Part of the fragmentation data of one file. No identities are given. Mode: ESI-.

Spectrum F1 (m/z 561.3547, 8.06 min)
#1 [61.9884,100]
#2 [498.3590,29]

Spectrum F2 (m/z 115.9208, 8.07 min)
#1 [113.9263,4]
#2 [115.9207,100]

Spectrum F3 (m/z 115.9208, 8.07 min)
#1 [99.9258,4]
#2 [115.9209,100]

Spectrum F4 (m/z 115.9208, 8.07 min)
#1 [99.9257,4]
#2 [115.9208,100]

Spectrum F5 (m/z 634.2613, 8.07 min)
#1 [634.2612,100]

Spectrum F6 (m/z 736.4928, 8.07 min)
#1 [736.4927,100]

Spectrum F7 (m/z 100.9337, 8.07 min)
#1 [100.9337,100]

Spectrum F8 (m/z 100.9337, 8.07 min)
#1 [59.0139,16]
#2 [71.0139,12]
#3 [73.0295,42]
#4 [100.9336,100]

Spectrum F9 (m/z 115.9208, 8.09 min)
#1 [99.9258,28]
#2 [115.9208,100]

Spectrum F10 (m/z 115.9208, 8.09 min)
#1 [99.9260,28]
#2 [115.9210,100]

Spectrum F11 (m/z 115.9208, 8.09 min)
#1 [99.9258,28]
#2 [115.9208,100]

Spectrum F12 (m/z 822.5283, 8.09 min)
#1 [822.5291,100]

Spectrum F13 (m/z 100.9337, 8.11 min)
#1 [55.0189,18]
#2 [57.9935,19]
#3 [59.0139,31]
#4 [73.0296,44]
#5 [100.9336,100]

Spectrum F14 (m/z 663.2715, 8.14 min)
#1 [663.2716,100]

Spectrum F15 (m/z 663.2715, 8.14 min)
#1 [525.1307,100]
#2 [594.2010,49]

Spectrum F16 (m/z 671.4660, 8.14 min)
#1 [671.4661,100]

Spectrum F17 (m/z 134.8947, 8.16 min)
#1 [134.8664,12]
#2 [134.8948,100]
#3 [135.0426,1]

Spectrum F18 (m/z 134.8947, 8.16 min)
#1 [134.8663,13]
#2 [134.8949,100]

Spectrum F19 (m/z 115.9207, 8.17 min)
#1 [99.9258,4]
#2 [115.9208,100]

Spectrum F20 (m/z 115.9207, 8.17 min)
#1 [99.9259,4]
#2 [115.9209,100]

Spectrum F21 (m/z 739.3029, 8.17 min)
#1 [739.3030,100]

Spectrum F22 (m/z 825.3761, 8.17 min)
#1 [323.1167,36]
#2 [419.1978,36]
#3 [430.1899,100]

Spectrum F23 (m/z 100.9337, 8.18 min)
#1 [59.0139,15]
#2 [71.0139,10]
#3 [73.0295,39]
#4 [100.9336,100]

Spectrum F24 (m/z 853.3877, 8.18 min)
#1 [147.0326,10]
#2 [175.0276,100]
#3 [176.0340,11]
#4 [504.2011,9]
#5 [506.1788,21]
#6 [520.1944,19]
#7 [639.1572,10]
#8 [697.2351,9]
#9 [766.3078,98]
#10 [767.3113,9]
#11 [835.3787,37]
#12 [853.3885,46]

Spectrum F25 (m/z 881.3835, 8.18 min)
#1 [880.3865,22]
#2 [881.3835,100]

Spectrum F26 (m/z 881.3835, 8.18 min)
#1 [147.0328,8]
#2 [175.0277,93]
#3 [176.0342,9]
#4 [202.0788,9]
#5 [504.2006,8]
#6 [506.1789,15]
#7 [520.1945,18]
#8 [639.1578,9]
#9 [679.2272,5]
#10 [697.2370,7]
#11 [766.3082,100]
#12 [767.3116,12]
#13 [835.3790,64]
#14 [836.3804,8]

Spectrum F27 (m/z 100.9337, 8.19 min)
#1 [59.0139,15]
#2 [71.0139,10]
#3 [73.0295,39]
#4 [100.9336,100]

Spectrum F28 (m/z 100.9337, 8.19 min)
#1 [59.0140,20]
#2 [71.0140,15]
#3 [73.0296,52]
#4 [100.9337,100]

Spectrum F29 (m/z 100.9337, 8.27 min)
#1 [59.0140,22]
#2 [71.0140,25]
#3 [73.0296,44]
#4 [100.9338,100]

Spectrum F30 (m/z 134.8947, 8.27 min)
#1 [134.8658,30]
#2 [134.8948,100]
#3 [135.0421,1]

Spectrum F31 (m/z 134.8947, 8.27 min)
#1 [134.8661,18]
#2 [134.8948,100]
#3 [135.0426,1]

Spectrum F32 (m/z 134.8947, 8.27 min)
#1 [134.8664,15]
#2 [134.8949,100]

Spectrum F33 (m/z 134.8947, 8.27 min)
#1 [134.8658,51]
#2 [134.8948,100]
#3 [135.0425,2]

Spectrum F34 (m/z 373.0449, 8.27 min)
#1 [202.0788,13]
#2 [225.0076,31]
#3 [357.0136,100]
#4 [373.0450,78]

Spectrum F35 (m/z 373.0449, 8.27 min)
#1 [202.0788,12]
#2 [225.0074,31]
#3 [357.0134,100]
#4 [373.0449,87]

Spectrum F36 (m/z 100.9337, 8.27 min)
#1 [71.0139,11]
#2 [73.0294,23]
#3 [100.9335,100]

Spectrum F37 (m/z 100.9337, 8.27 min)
#1 [71.0139,19]
#2 [73.0295,46]
#3 [100.9336,100]

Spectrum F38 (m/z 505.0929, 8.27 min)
#1 [202.0788,5]
#2 [203.0821,1]
#3 [505.0932,100]

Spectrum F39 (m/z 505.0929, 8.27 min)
#1 [202.0788,4]
#2 [505.0928,100]

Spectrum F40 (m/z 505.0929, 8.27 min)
#1 [505.0932,100]

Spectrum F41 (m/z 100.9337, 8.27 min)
#1 [98.9392,4]
#2 [100.9337,100]

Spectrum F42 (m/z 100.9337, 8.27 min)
#1 [55.0190,14]
#2 [59.0139,27]
#3 [71.0138,20]
#4 [73.0295,71]
#5 [100.9335,100]

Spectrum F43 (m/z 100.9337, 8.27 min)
#1 [55.0190,14]
#2 [59.0139,23]
#3 [71.0139,16]
#4 [73.0295,63]
#5 [100.9336,100]

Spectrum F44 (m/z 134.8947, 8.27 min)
#1 [134.8660,25]
#2 [134.8948,100]
#3 [135.0426,1]

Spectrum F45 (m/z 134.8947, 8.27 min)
#1 [134.8661,20]
#2 [134.8949,100]
#3 [135.0425,2]

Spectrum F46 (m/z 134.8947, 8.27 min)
#1 [134.8666,11]
#2 [134.8950,100]
#3 [134.9224,1]
#4 [134.9394,1]

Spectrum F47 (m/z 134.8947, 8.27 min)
#1 [134.8668,9]
#2 [134.8950,100]
#3 [134.9221,1]
#4 [135.0431,1]

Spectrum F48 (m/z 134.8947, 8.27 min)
#1 [134.8663,15]
#2 [134.8949,100]

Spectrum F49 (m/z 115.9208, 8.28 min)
#1 [99.9258,3]
#2 [115.9208,100]

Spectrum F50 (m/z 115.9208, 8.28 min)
#1 [99.9257,4]
#2 [115.9208,100]

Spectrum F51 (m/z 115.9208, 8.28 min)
#1 [99.9259,4]
#2 [115.9209,100]

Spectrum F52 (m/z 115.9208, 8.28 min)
#1 [99.9258,4]
#2 [115.9210,100]

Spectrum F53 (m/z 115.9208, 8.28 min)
#1 [99.9259,3]
#2 [115.9208,100]

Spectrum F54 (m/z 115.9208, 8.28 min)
#1 [99.9258,4]
#2 [115.9209,100]

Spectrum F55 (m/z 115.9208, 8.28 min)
#1 [99.9258,3]
#2 [115.9210,100]

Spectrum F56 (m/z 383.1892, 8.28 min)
#1 [99.9259,12]
#2 [100.9338,2]
#3 [115.9209,6]
#4 [116.9287,21]
#5 [202.0788,4]
#6 [383.1898,100]

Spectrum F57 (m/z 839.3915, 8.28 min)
#1 [334.1089,5]
#2 [336.1246,6]
#3 [351.1103,11]
#4 [511.1512,5]
#5 [670.2323,6]
#6 [701.2514,100]
#7 [702.2535,10]
#8 [739.3030,5]
#9 [770.3214,15]
#10 [839.3903,48]

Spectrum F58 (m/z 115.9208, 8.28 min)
#1 [99.9255,4]
#2 [115.9207,100]

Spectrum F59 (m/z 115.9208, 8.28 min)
#1 [99.9258,4]
#2 [115.9209,100]

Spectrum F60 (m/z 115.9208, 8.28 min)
#1 [99.9258,3]
#2 [115.9209,100]

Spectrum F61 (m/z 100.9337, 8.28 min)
#1 [80.0016,10]
#2 [89.0244,14]
#3 [93.0206,3]
#4 [98.9392,5]
#5 [100.9337,100]

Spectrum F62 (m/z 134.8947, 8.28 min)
#1 [134.8663,14]
#2 [134.8948,100]
#3 [134.9222,1]

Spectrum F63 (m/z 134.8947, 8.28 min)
#1 [134.8661,18]
#2 [134.8949,100]
#3 [135.0424,2]

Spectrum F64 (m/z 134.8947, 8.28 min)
#1 [134.8661,22]
#2 [134.8949,100]
#3 [135.0425,3]

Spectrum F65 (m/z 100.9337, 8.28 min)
#1 [59.0138,29]
#2 [71.0138,29]
#3 [73.0295,62]
#4 [100.9337,100]

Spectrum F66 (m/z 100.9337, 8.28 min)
#1 [59.0138,44]
#2 [71.0139,45]
#3 [73.0295,100]
#4 [100.9336,53]

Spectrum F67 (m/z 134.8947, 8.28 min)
#1 [134.8665,12]
#2 [134.8949,100]
#3 [134.9223,1]

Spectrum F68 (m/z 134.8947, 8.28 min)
#1 [99.9257,1]
#2 [134.8950,100]

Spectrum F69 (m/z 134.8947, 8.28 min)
#1 [134.8660,23]
#2 [134.8949,100]
#3 [134.9226,1]

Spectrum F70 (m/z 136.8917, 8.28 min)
#1 [136.8631,100]
#2 [136.8918,91]
#3 [137.0107,4]

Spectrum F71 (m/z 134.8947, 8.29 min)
#1 [99.9258,4]
#2 [134.8948,100]

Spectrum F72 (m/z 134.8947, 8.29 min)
#1 [99.9258,4]
#2 [134.8948,100]

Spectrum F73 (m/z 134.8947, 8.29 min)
#1 [99.9258,4]
#2 [134.8947,100]

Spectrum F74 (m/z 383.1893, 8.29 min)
#1 [383.1894,100]

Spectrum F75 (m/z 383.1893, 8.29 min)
#1 [99.9258,49]
#2 [100.9337,4]
#3 [115.9208,25]
#4 [116.9286,89]
#5 [202.0788,12]
#6 [383.1895,100]

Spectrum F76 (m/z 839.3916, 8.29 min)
#1 [175.0277,12]
#2 [176.0356,4]
#3 [202.0788,4]
#4 [334.1092,16]
#5 [336.1253,7]
#6 [351.1079,6]
#7 [670.2325,8]
#8 [701.2519,100]
#9 [702.2546,10]
#10 [739.3041,4]

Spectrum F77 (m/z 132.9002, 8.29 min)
#1 [97.9313,5]
#2 [115.9208,56]
#3 [132.9003,100]

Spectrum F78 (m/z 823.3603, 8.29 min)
#1 [823.3605,100]

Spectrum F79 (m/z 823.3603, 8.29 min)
#1 [754.2905,100]
#2 [755.2936,11]
#3 [823.3594,11]

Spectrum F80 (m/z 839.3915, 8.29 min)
#1 [334.1091,5]
#2 [336.1249,6]
#3 [351.1106,11]
#4 [511.1514,5]
#5 [669.2258,5]
#6 [670.2330,6]
#7 [701.2524,100]
#8 [702.2548,10]
#9 [739.3039,4]
#10 [770.3223,14]
#11 [839.3904,48]

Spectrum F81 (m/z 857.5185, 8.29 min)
#1 [857.5190,100]

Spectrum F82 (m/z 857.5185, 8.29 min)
#1 [279.2330,25]
#2 [857.5186,100]

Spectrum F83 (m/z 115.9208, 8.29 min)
#1 [99.9258,3]
#2 [115.9209,100]

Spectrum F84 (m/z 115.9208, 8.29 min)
#1 [99.9257,3]
#2 [115.9208,100]

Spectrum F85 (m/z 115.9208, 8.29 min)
#1 [99.9257,4]
#2 [115.9208,100]

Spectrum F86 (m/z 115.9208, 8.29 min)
#1 [99.9258,3]
#2 [115.9209,100]

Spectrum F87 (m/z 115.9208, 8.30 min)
#1 [99.9258,26]
#2 [115.9208,100]

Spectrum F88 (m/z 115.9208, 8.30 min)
#1 [99.9258,24]
#2 [115.9208,100]

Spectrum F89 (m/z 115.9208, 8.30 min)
#1 [99.9257,26]
#2 [115.9207,100]

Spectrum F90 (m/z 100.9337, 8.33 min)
#1 [98.9392,5]
#2 [100.9336,100]

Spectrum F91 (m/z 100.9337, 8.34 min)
#1 [59.0138,38]
#2 [71.0138,45]
#3 [73.0295,85]
#4 [100.9336,100]
